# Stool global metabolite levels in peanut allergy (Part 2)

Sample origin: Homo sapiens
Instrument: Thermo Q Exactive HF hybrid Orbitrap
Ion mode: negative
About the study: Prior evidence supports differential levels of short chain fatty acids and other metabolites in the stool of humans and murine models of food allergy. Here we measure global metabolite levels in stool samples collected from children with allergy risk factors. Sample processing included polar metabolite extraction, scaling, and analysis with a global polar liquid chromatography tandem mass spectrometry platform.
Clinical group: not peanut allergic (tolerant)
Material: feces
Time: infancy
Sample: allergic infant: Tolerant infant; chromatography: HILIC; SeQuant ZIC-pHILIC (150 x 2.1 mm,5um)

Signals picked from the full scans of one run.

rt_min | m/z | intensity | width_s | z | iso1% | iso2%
6.31 | 230.5902 | 5.9e4 | 22 | - | - | -
6.31 | 203.0555 | 5.4e4 | 9 | - | - | -
6.31 | 96.2228 | 5.3e4 | 7 | - | - | -
6.33 | 160.0066 | 2.5e5 | 12 | - | - | -
6.33 | 111.0190 | 2.3e5 | 13 | - | - | -
6.33 | 115.0752 | 1.2e5 | 21 | - | - | -
6.33 | 177.0397 | 1.1e5 | 6 | - | - | -
6.33 | 429.1777 | 8.8e4 | 21 | - | - | -
6.33 | 90.9701 | 6.3e4 | 14 | - | - | -
6.35 | 144.0292 | 1.8e5 | 21 | - | - | -
6.35 | 144.9747 | 1.7e5 | 11 | - | - | -
6.35 | 158.0817 | 1.2e5 | 8 | - | - | -
6.35 | 124.0065 | 1.0e5 | 9 | - | - | -
6.35 | 227.1284 | 6.6e4 | 8 | - | - | -
6.35 | 297.0842 | 6.4e4 | 13 | - | - | -
6.35 | 166.0500 | 5.9e4 | 5 | - | - | -
6.37 | 200.0559 | 2.4e5 | 25 | - | - | -
6.37 | 106.0400 | 1.8e5 | 14 | - | - | -
6.37 | 73.1651 | 8.2e4 | 13 | - | - | -
6.37 | 221.0927 | 8.1e4 | 16 | - | - | -
6.37 | 121.7760 | 5.3e4 | 7 | - | - | -
6.40 | 143.1070 | 1.6e5 | 15 | - | - | -
6.40 | 444.1984 | 1.2e5 | 20 | - | - | -
6.40 | 315.1447 | 9.8e4 | 23 | - | - | -
6.40 | 290.1144 | 8.3e4 | 20 | - | - | -
6.40 | 251.1033 | 7.5e4 | 18 | - | - | -
6.40 | 177.0402 | 4.9e4 | 9 | - | - | -
6.42 | 258.1456 | 2.5e5 | 42 | - | - | -
6.42 | 244.1298 | 2.3e5 | 27 | - | - | -
6.42 | 160.0068 | 1.7e5 | 8 | - | - | -
6.42 | 110.9569 | 8.9e4 | 11 | - | - | -
6.42 | 281.0697 | 8.4e4 | 10 | - | - | -
6.42 | 209.0815 | 6.9e4 | 15 | - | - | -
6.44 | 230.0881 | 2.1e5 | 16 | - | - | -
6.44 | 134.0650 | 1.4e5 | 22 | - | - | -
6.44 | 202.1077 | 1.4e5 | 23 | - | - | -
6.44 | 372.1566 | 1.2e5 | 18 | 1 | 27 | -
6.44 | 211.0274 | 1.0e5 | 13 | - | - | -
6.44 | 157.0861 | 9.2e4 | 17 | - | - | -
6.44 | 142.0500 | 8.9e4 | 12 | - | - | -
